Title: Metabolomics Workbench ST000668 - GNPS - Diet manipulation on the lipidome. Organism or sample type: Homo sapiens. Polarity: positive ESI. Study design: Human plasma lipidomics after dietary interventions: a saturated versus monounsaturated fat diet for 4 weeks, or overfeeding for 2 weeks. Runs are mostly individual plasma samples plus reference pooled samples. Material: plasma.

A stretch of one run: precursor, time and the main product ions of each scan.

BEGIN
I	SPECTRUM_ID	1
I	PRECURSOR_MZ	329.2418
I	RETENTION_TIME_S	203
mz, rel. int. (%)
59.0577, 9
149.0226, 100
177.0125, 25
177.0466, 29
195.0171, 46
209.0787, 8
219.0560, 34
219.0854, 11
228.1899, 50
237.0257, 9
237.0662, 39
237.0985, 12
279.0876, 56
284.2975, 10
END

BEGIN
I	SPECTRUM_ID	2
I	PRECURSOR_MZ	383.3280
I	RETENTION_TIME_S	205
mz, rel. int. (%)
157.0958, 2
284.2315, 5
284.2470, 3
284.2946, 100
341.2368, 5
367.2051, 3
367.2798, 57
383.3301, 18
END

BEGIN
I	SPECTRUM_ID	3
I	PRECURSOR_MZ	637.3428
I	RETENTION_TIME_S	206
mz, rel. int. (%)
149.0225, 79
167.0330, 19
191.0679, 5
209.0803, 7
279.1562, 19
284.2939, 35
317.2871, 3
353.1876, 7
367.2797, 40
383.3276, 15
391.2821, 99
436.3392, 100
581.2416, 4
581.2761, 8
END

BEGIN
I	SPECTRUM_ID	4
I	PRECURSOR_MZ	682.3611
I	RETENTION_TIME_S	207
mz, rel. int. (%)
353.1861, 3
581.2751, 9
637.3201, 100
654.3374, 15
659.2917, 34
677.2891, 2
682.3604, 58
END

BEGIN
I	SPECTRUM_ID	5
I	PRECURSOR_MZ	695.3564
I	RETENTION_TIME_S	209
mz, rel. int. (%)
59.0614, 25
251.0496, 4
307.1080, 5
363.1707, 15
391.2823, 3
413.2581, 3
419.2292, 6
423.2184, 3
449.3377, 33
475.2955, 15
478.3894, 87
492.4047, 22
580.5250, 5
695.3533, 100
END

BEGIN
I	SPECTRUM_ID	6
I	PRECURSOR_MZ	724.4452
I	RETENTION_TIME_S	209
mz, rel. int. (%)
88.1127, 6
251.0475, 2
307.1103, 2
363.1722, 3
379.2538, 2
419.2346, 4
449.3348, 10
475.2929, 5
478.3878, 29
492.4034, 11
580.5319, 5
637.3416, 3
695.3626, 100
724.4370, 91
END

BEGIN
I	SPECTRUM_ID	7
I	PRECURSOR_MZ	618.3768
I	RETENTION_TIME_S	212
mz, rel. int. (%)
88.1131, 10
219.1741, 3
228.2679, 5
289.2704, 1
306.1960, 3
306.2221, 2
306.2411, 1
306.2750, 54
400.1621, 2
531.2855, 2
559.1664, 2
618.3784, 100
END

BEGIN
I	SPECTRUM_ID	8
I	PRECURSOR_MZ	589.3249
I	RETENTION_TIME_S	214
mz, rel. int. (%)
59.0618, 11
301.1408, 4
413.2648, 100
429.2411, 16
589.3278, 22
END

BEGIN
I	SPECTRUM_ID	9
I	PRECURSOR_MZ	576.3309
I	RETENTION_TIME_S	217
mz, rel. int. (%)
119.0846, 64
133.0634, 33
149.0218, 24
167.0355, 11
191.0708, 11
263.1270, 12
279.1568, 15
279.2289, 10
391.2837, 75
397.2002, 20
531.2667, 100
559.4600, 11
559.4813, 10
576.3298, 36
END

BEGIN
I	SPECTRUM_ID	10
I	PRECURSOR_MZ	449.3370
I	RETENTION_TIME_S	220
mz, rel. int. (%)
59.0624, 100
332.2901, 20
355.3680, 4
449.3354, 29
END

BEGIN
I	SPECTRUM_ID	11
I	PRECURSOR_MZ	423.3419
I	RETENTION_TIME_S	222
mz, rel. int. (%)
298.3086, 100
350.3205, 2
350.3399, 16
365.3223, 3
383.3026, 43
383.3264, 51
423.3429, 50
END

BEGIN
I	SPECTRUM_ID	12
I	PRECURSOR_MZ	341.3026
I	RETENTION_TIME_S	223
mz, rel. int. (%)
57.0719, 16
59.0631, 1
71.0885, 3
81.0699, 3
85.1047, 4
99.0928, 4
152.0592, 1
296.3083, 2
341.3017, 100
END

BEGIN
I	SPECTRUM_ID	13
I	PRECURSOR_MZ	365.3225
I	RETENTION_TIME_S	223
mz, rel. int. (%)
152.0601, 3
167.0836, 2
341.0941, 10
341.1550, 3
341.1813, 2
341.2378, 2
341.3037, 58
341.3326, 5
347.3141, 3
365.3242, 100
END

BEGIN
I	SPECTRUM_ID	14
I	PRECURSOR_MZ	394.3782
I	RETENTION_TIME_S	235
mz, rel. int. (%)
59.0620, 43
149.0226, 4
150.0253, 4
151.0284, 6
195.1197, 3
301.2849, 3
319.2975, 12
336.3260, 20
341.0944, 6
358.3071, 47
374.2835, 7
381.2968, 100
381.3814, 22
394.3796, 6
END

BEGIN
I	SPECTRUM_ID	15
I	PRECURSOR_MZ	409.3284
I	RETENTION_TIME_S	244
mz, rel. int. (%)
57.0723, 3
71.0865, 3
121.0284, 3
149.0228, 100
150.0262, 47
167.0340, 14
168.0374, 5
191.0703, 3
209.0830, 3
210.0855, 2
279.1603, 4
280.1615, 7
392.2858, 38
409.3285, 18
END

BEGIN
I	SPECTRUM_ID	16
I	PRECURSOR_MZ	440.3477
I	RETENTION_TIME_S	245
mz, rel. int. (%)
149.0230, 2
156.1372, 2
174.1474, 10
209.0810, 2
280.1627, 2
297.2769, 21
303.2874, 6
392.2855, 14
409.3262, 6
430.2418, 10
430.3873, 100
440.3535, 4
END

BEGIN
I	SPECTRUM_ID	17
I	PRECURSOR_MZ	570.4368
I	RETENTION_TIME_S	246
mz, rel. int. (%)
133.0630, 8
177.0902, 68
297.2780, 24
303.2881, 15
371.2014, 5
392.2865, 17
409.3261, 8
430.2448, 11
430.3873, 100
440.3477, 8
517.4556, 7
535.4669, 4
553.4756, 5
570.4348, 62
END

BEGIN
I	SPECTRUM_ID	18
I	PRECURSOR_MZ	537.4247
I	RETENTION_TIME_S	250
mz, rel. int. (%)
59.0621, 58
121.0622, 2
145.1128, 3
146.1227, 5
146.1554, 6
147.0729, 3
147.1169, 3
147.1550, 3
191.1006, 2
300.0663, 4
355.2228, 3
406.9033, 3
477.3329, 18
537.4276, 100
END

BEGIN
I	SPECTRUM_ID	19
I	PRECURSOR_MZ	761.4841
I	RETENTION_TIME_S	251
mz, rel. int. (%)
179.1059, 5
184.0727, 5
219.1738, 100
537.4257, 8
688.3920, 3
701.3975, 2
744.4600, 9
761.4833, 87
END

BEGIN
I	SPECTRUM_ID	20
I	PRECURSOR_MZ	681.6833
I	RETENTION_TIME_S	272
mz, rel. int. (%)
343.3482, 2
344.3499, 100
360.3232, 18
396.3957, 2
681.6826, 21
END

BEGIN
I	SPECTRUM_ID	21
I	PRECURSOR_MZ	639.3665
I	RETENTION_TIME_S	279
mz, rel. int. (%)
223.0516, 4
271.2049, 2
279.1145, 4
335.1769, 3
336.1799, 3
453.1220, 7
454.1259, 4
509.1849, 20
510.1888, 18
565.2471, 7
566.2508, 18
621.3094, 14
622.3118, 100
END

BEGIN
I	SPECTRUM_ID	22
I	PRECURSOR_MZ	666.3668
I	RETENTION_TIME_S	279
mz, rel. int. (%)
223.0510, 2
279.1141, 2
335.1754, 2
453.1221, 3
454.1257, 3
509.1848, 9
510.1877, 12
565.2474, 6
566.2501, 7
621.3102, 73
622.3143, 29
639.3407, 2
666.3681, 100
END

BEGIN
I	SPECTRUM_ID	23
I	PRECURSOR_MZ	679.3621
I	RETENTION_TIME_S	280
mz, rel. int. (%)
59.0625, 9
335.1768, 1
433.1533, 1
453.1215, 1
509.1833, 3
510.1856, 1
565.2469, 2
621.3100, 27
622.3134, 2
666.3685, 21
677.1851, 1
679.3639, 100
END

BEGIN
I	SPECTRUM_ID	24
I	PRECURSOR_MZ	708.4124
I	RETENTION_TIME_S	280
mz, rel. int. (%)
88.1130, 14
579.5338, 1
621.3101, 1
666.3702, 1
679.3624, 15
694.3990, 3
706.1443, 1
708.4134, 100
END

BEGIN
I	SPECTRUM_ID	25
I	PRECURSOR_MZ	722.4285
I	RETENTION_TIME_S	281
mz, rel. int. (%)
102.1280, 14
621.3080, 10
679.3608, 4
708.4139, 100
722.4285, 60
END

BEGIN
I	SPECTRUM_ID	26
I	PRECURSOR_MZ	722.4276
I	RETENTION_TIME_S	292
mz, rel. int. (%)
102.1282, 14
509.1825, 1
565.2446, 1
621.3081, 22
679.3610, 26
720.1113, 1
722.4275, 100
END

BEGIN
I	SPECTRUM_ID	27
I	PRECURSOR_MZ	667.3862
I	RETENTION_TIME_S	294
mz, rel. int. (%)
223.0514, 4
271.2051, 2
279.1137, 4
335.1765, 2
433.1530, 2
453.1220, 8
509.1843, 18
510.1873, 7
565.2457, 6
566.2490, 6
621.3093, 18
622.3134, 100
END

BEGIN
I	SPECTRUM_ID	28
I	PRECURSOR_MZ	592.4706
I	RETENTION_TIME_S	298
mz, rel. int. (%)
104.1073, 3
149.0232, 4
167.0347, 4
184.0721, 6
191.0694, 3
209.0790, 5
279.1602, 9
391.2839, 54
419.3175, 7
436.3401, 41
478.3266, 3
478.3871, 55
478.4385, 7
592.4666, 100
END

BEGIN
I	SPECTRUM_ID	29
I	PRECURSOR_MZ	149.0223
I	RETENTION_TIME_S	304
mz, rel. int. (%)
53.0044, 5
65.0409, 57
121.0263, 62
149.0254, 100
END

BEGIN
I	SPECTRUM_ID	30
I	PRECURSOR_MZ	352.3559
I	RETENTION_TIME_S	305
mz, rel. int. (%)
86.0978, 3
127.0828, 6
142.1175, 10
149.0225, 79
173.0519, 19
177.0043, 6
177.0439, 29
195.0177, 34
195.0547, 42
219.0550, 41
219.0941, 5
237.1127, 7
279.0930, 59
352.3539, 100
END

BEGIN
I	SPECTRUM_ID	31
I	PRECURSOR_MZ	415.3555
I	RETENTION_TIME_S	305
mz, rel. int. (%)
149.0225, 3
177.0437, 3
209.0819, 3
219.0557, 5
237.0605, 4
237.0992, 3
279.0962, 11
284.2938, 16
352.3563, 37
354.3708, 100
END

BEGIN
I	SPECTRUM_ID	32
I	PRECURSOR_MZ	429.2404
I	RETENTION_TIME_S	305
mz, rel. int. (%)
149.0237, 21
177.0051, 3
219.0559, 7
237.0585, 4
237.1105, 4
247.2672, 2
260.0792, 2
279.0939, 8
284.2955, 12
352.3557, 27
354.3717, 100
354.7231, 3
415.2816, 5
419.2534, 2
END

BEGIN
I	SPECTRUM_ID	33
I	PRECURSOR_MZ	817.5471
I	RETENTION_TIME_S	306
mz, rel. int. (%)
163.1098, 11
184.0725, 55
219.1735, 24
352.3591, 16
354.3721, 45
485.3571, 34
526.2928, 8
632.3303, 8
687.5392, 35
688.3904, 26
744.4576, 12
758.5657, 100
800.5104, 10
817.5444, 71
END

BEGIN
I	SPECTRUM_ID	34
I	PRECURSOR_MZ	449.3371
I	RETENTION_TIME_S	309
mz, rel. int. (%)
59.0627, 95
189.0144, 5
301.1389, 15
413.2657, 100
449.3427, 4
END

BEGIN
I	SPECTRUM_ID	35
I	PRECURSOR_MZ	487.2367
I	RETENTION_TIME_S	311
mz, rel. int. (%)
147.1174, 4
165.0308, 2
174.1492, 4
325.3083, 14
336.1775, 3
413.2634, 27
417.1592, 23
431.2821, 2
449.3354, 6
449.3661, 2
458.4184, 100
464.3828, 4
478.3868, 37
487.2322, 4
END

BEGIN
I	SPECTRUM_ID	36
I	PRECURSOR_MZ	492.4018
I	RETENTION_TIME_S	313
mz, rel. int. (%)
102.1283, 43
149.0240, 56
167.0322, 15
191.0738, 12
209.0808, 25
279.1565, 29
299.2224, 15
327.2519, 100
350.3471, 17
391.2835, 84
417.1587, 37
475.2875, 14
488.3889, 45
492.4018, 14
END

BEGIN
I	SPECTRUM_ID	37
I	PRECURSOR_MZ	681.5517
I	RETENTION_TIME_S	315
mz, rel. int. (%)
149.0228, 63
167.0320, 12
209.0789, 11
219.0530, 9
237.0615, 7
237.0998, 6
279.0922, 25
279.1564, 11
391.2831, 78
436.3423, 69
498.4909, 9
622.4693, 11
622.4875, 8
681.5516, 100
END

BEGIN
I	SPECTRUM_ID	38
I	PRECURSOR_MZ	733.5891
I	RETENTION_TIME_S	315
mz, rel. int. (%)
149.0230, 9
184.0719, 56
219.0558, 5
279.0945, 13
279.1581, 9
391.2814, 42
436.3408, 51
498.4798, 15
621.3031, 5
622.4738, 29
675.5418, 84
681.3675, 12
681.5502, 100
733.5811, 37
END

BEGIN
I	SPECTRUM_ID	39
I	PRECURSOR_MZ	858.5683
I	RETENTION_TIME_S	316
mz, rel. int. (%)
59.0620, 13
184.0722, 11
391.2824, 1
436.3419, 2
622.4760, 2
675.5427, 10
681.5485, 7
733.5810, 3
784.5814, 54
802.5938, 41
858.5708, 100
END

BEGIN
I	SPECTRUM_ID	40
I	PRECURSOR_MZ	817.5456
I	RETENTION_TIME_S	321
mz, rel. int. (%)
184.0735, 42
217.1586, 9
219.1738, 53
260.1640, 4
346.1758, 10
564.3427, 37
632.3313, 19
683.5496, 2
688.3959, 13
701.5586, 100
744.4542, 3
782.5105, 17
817.5458, 65
END

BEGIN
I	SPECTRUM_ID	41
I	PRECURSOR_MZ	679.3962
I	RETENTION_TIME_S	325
mz, rel. int. (%)
59.0622, 6
119.0843, 5
184.0720, 5
340.3560, 3
366.3707, 9
385.2989, 3
415.1767, 4
429.3714, 5
519.3650, 4
621.3435, 100
653.4382, 81
666.3657, 4
670.4641, 28
679.3941, 19
END

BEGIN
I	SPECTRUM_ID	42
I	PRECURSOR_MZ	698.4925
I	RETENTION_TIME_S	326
mz, rel. int. (%)
119.0853, 23
184.0725, 7
366.3710, 7
385.2955, 4
519.3687, 4
621.3430, 78
639.4590, 3
653.4386, 75
666.3702, 3
666.4026, 3
670.4651, 21
679.3951, 29
679.5101, 12
698.5010, 100
END

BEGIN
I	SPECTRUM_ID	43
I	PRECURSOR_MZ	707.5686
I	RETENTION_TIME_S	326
mz, rel. int. (%)
366.3735, 7
515.4602, 6
519.3648, 3
524.4965, 4
621.3430, 45
639.4460, 7
648.4891, 5
653.4390, 63
670.4646, 12
679.3531, 6
679.3922, 16
679.5065, 6
698.5002, 100
707.5630, 24
END

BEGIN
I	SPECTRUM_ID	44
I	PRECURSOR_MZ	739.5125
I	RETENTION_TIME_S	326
mz, rel. int. (%)
385.2944, 5
519.3606, 4
524.4960, 8
621.3442, 34
639.4476, 10
648.4967, 12
653.4409, 45
670.4659, 12
679.3961, 17
680.4454, 9
698.5004, 86
707.5648, 34
711.4923, 100
739.5140, 44
END

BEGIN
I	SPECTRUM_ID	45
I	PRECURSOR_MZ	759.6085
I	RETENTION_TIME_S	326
mz, rel. int. (%)
184.0727, 100
524.5026, 7
621.3461, 36
648.4951, 15
653.4415, 47
670.4655, 10
679.3848, 15
679.5083, 11
680.4368, 8
698.5099, 93
701.5569, 54
707.5648, 39
711.4917, 98
739.5153, 55
END

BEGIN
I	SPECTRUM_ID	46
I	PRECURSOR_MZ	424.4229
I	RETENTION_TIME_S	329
mz, rel. int. (%)
59.0628, 100
133.0853, 2
239.1472, 5
352.3607, 9
366.3725, 11
366.3936, 3
394.2921, 3
407.3340, 6
411.2541, 3
411.2834, 4
411.3529, 6
411.3842, 4
411.4285, 50
424.4237, 27
END

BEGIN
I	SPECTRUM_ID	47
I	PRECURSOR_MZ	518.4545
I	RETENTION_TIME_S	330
mz, rel. int. (%)
88.1121, 3
388.3615, 6
431.3528, 22
469.3259, 23
469.3663, 100
489.3996, 11
END

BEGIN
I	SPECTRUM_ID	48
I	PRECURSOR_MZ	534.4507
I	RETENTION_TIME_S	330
mz, rel. int. (%)
88.1122, 16
388.3570, 5
399.2746, 5
431.3476, 8
431.3692, 3
469.3275, 12
469.3616, 100
534.4533, 9
END

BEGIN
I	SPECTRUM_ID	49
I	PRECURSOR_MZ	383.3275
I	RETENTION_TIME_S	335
mz, rel. int. (%)
59.0654, 4
331.3354, 10
366.3761, 65
383.3285, 100
END

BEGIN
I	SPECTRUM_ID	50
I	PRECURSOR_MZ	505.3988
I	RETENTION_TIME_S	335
mz, rel. int. (%)
59.0628, 100
149.0232, 85
165.0866, 11
167.0381, 14
289.1765, 27
307.1996, 16
366.3682, 51
383.3275, 65
429.3587, 22
447.3420, 56
492.3980, 55
492.4190, 12
492.4393, 12
505.4052, 32
END

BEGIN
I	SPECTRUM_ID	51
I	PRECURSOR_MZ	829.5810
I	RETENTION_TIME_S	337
mz, rel. int. (%)
184.0734, 1
219.1744, 2
778.5352, 2
798.5638, 1
804.5533, 12
806.5087, 37
829.5828, 100
END

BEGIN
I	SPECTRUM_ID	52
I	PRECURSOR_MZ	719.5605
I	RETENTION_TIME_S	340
mz, rel. int. (%)
125.0007, 5
184.0719, 69
609.3834, 19
609.4669, 2
701.5586, 2
719.5674, 100
END

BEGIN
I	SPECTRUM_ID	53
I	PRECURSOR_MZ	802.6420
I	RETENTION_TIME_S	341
mz, rel. int. (%)
203.1425, 2
219.1736, 100
220.1764, 50
729.4645, 5
785.5264, 34
799.9795, 2
END

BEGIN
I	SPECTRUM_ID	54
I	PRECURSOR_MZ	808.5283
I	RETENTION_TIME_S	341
mz, rel. int. (%)
203.1425, 4
219.1738, 100
220.1766, 50
619.4634, 2
785.5240, 8
802.5481, 41
END

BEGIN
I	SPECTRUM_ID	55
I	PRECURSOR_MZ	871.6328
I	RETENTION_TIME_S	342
mz, rel. int. (%)
88.1128, 3
808.5035, 2
822.4744, 11
843.5778, 100
871.6231, 16
END

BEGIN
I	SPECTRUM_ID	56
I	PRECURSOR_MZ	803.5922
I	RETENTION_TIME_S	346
mz, rel. int. (%)
219.1746, 100
220.1777, 75
221.1803, 16
620.4702, 3
730.4665, 3
744.4621, 4
786.5297, 28
END

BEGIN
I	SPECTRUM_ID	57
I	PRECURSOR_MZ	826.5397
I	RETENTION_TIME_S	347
mz, rel. int. (%)
184.0724, 15
436.3389, 3
566.4891, 12
643.4632, 6
690.4826, 16
715.5728, 25
727.5726, 42
732.5426, 100
749.5540, 59
767.4590, 9
808.5842, 18
826.5381, 86
END

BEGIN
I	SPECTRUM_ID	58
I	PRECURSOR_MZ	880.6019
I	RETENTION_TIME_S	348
mz, rel. int. (%)
184.0726, 3
603.5333, 100
829.5788, 2
842.5762, 30
854.5669, 28
863.5625, 14
END

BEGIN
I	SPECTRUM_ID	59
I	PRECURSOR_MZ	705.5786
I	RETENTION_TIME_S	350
mz, rel. int. (%)
149.0221, 3
167.0319, 1
184.0722, 48
185.0758, 14
186.0761, 6
191.0697, 1
341.3038, 5
391.2829, 4
436.3415, 4
627.5313, 45
705.5770, 100
END

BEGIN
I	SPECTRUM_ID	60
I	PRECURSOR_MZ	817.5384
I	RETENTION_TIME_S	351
mz, rel. int. (%)
203.1420, 2
219.1742, 100
730.5383, 4
784.5235, 13
801.5499, 96
817.5410, 8
END

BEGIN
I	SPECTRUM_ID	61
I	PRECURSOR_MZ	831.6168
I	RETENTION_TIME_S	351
mz, rel. int. (%)
184.0727, 49
185.0765, 7
219.1734, 32
730.5362, 11
744.4553, 3
759.5621, 3
784.5236, 13
801.5507, 100
817.5444, 24
817.6861, 2
END

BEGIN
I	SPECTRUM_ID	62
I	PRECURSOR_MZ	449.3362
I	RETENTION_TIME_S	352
mz, rel. int. (%)
59.0623, 100
139.0715, 4
149.0234, 100
149.1288, 4
167.0323, 24
191.0726, 10
203.1276, 4
209.0809, 16
279.1597, 10
391.2822, 36
413.2670, 76
417.3723, 5
427.3533, 13
445.3657, 33
END

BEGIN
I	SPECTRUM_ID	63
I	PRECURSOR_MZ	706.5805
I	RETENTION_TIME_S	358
mz, rel. int. (%)
184.0730, 25
185.0761, 11
186.0770, 9
187.0800, 1
369.3503, 1
688.5717, 1
704.3243, 1
706.5821, 100
END

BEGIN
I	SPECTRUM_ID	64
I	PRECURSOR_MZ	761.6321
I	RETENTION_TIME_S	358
mz, rel. int. (%)
184.0727, 41
185.0756, 4
186.0772, 3
703.5723, 100
706.5817, 81
END

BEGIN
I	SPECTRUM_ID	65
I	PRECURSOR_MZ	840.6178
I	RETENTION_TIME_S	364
mz, rel. int. (%)
184.0726, 14
599.5012, 4
621.4826, 24
745.4749, 23
780.5500, 7
782.5675, 100
804.5500, 100
840.6190, 22
END

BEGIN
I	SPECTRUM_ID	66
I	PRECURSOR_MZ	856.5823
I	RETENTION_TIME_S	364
mz, rel. int. (%)
184.0722, 16
621.4823, 5
745.4733, 6
782.5672, 100
804.5459, 27
840.6228, 16
856.5811, 30
END

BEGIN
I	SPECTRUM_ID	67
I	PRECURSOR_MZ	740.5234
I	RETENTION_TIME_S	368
mz, rel. int. (%)
184.0730, 45
599.5014, 41
729.5879, 100
740.5290, 51
END

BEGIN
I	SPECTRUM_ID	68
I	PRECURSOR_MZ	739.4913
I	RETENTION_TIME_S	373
mz, rel. int. (%)
184.0728, 33
680.4978, 3
705.5871, 100
END

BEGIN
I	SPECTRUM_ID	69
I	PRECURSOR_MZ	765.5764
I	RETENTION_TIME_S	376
mz, rel. int. (%)
184.0727, 19
185.0758, 2
579.5327, 25
580.5370, 100
623.5015, 5
624.5055, 64
END

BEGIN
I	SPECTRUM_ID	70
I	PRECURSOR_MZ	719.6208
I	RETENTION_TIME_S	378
mz, rel. int. (%)
184.0728, 100
185.0758, 27
186.0770, 10
579.5325, 56
701.5843, 2
717.2885, 2
END

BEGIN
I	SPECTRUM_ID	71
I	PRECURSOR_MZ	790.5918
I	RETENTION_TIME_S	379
mz, rel. int. (%)
184.0726, 39
579.5326, 6
580.5361, 4
581.5383, 22
649.5192, 2
732.5507, 3
758.5662, 3
770.5679, 100
782.5667, 49
END

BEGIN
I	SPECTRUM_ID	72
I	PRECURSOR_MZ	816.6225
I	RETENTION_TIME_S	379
mz, rel. int. (%)
184.0726, 44
579.5355, 2
581.5383, 9
605.5460, 4
649.5165, 4
732.5490, 5
758.5664, 70
770.5664, 57
782.5656, 100
783.5692, 5
790.5706, 79
806.5674, 5
END

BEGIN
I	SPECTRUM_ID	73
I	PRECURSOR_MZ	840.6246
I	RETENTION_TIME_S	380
mz, rel. int. (%)
184.0724, 21
758.5664, 31
770.5655, 10
782.5672, 100
783.5702, 2
790.5709, 14
816.5948, 14
832.5819, 2
840.6176, 16
END

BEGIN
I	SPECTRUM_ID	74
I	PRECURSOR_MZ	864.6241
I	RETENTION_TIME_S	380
mz, rel. int. (%)
184.0723, 13
758.5658, 15
770.5660, 5
782.5669, 100
790.5760, 6
806.5649, 9
816.5942, 7
840.6187, 14
END

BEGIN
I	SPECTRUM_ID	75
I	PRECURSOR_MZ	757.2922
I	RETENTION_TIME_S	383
mz, rel. int. (%)
125.0013, 9
184.0734, 100
184.2360, 2
185.0741, 7
722.4891, 3
END

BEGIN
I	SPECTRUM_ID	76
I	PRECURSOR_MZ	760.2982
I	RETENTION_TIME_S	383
mz, rel. int. (%)
124.9997, 4
184.0726, 100
185.0755, 28
186.0776, 12
758.1387, 6
758.5627, 7
END

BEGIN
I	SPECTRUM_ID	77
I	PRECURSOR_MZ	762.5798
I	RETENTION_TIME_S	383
mz, rel. int. (%)
124.9993, 1
184.0728, 35
185.0758, 14
186.0769, 12
187.0801, 2
759.5700, 1
760.1542, 1
760.5737, 5
762.5795, 100
END

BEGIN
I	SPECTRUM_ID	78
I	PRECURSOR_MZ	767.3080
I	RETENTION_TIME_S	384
mz, rel. int. (%)
184.0731, 16
758.5661, 100
759.5707, 23
END

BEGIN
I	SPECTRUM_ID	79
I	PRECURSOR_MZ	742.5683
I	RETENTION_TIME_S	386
mz, rel. int. (%)
184.0723, 33
185.0750, 1
313.2739, 1
314.2774, 2
315.2837, 1
599.5004, 2
600.5051, 5
601.5074, 31
742.5665, 100
END

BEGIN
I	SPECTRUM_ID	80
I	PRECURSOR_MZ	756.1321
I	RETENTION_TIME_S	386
mz, rel. int. (%)
184.0723, 52
600.5048, 4
601.5067, 35
742.5677, 100
END

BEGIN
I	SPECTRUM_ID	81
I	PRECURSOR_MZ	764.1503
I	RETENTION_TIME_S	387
mz, rel. int. (%)
184.0725, 27
579.5329, 79
601.5092, 11
623.5022, 41
742.5681, 42
755.5969, 4
756.5517, 100
758.5670, 2
END

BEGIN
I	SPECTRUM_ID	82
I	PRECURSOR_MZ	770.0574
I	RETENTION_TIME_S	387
mz, rel. int. (%)
184.0728, 51
579.5328, 88
580.5366, 12
581.5401, 7
597.4863, 8
623.5010, 46
721.4777, 7
722.4805, 7
742.5693, 18
756.5516, 38
758.5663, 55
759.5685, 49
760.5732, 5
764.5390, 100
END

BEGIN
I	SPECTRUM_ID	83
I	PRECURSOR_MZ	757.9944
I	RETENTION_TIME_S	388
mz, rel. int. (%)
86.0976, 3
125.0000, 6
184.0731, 100
184.8499, 3
184.8639, 4
184.9601, 7
185.0656, 5
185.1667, 4
186.1246, 3
496.3394, 6
502.3285, 2
575.5014, 2
756.1421, 18
END

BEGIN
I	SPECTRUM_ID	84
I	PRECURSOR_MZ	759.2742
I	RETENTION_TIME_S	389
mz, rel. int. (%)
86.0975, 3
124.9998, 8
184.0726, 100
184.8495, 3
184.8636, 3
184.9597, 6
185.0749, 26
496.3375, 3
497.3406, 2
757.1409, 14
END

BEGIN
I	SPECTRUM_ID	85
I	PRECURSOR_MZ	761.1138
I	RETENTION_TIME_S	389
mz, rel. int. (%)
124.9995, 3
184.0732, 100
185.0759, 27
186.0773, 12
759.5701, 9
END

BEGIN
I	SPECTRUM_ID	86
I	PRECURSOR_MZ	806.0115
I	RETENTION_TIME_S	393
mz, rel. int. (%)
184.0728, 100
575.5018, 83
601.5198, 3
622.4872, 2
623.4988, 13
716.5223, 57
747.4916, 15
784.5822, 11
785.5836, 16
786.5911, 6
803.9781, 3
END

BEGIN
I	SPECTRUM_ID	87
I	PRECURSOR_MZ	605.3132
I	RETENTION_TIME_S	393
mz, rel. int. (%)
53.0403, 1
117.0104, 12
347.1794, 4
575.2954, 18
575.3220, 4
575.3503, 3
593.2736, 2
605.3145, 100
END

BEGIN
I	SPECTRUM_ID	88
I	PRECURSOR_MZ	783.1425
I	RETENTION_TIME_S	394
mz, rel. int. (%)
124.9993, 2
184.0729, 100
185.0756, 8
758.5668, 9
781.0595, 3
END

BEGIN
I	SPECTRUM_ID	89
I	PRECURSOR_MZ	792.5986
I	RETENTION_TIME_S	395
mz, rel. int. (%)
124.9992, 2
184.0731, 100
185.0751, 3
651.5294, 4
758.5650, 20
759.5714, 19
782.5656, 7
783.5676, 6
784.5829, 98
785.5845, 7
END

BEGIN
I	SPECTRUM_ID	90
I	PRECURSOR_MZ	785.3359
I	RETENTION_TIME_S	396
mz, rel. int. (%)
124.9999, 4
184.0729, 100
184.9603, 4
185.0758, 26
746.5667, 5
783.0722, 12
END

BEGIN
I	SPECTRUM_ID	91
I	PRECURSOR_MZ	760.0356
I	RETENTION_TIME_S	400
mz, rel. int. (%)
124.9997, 3
184.0732, 100
185.0761, 18
186.0774, 3
END
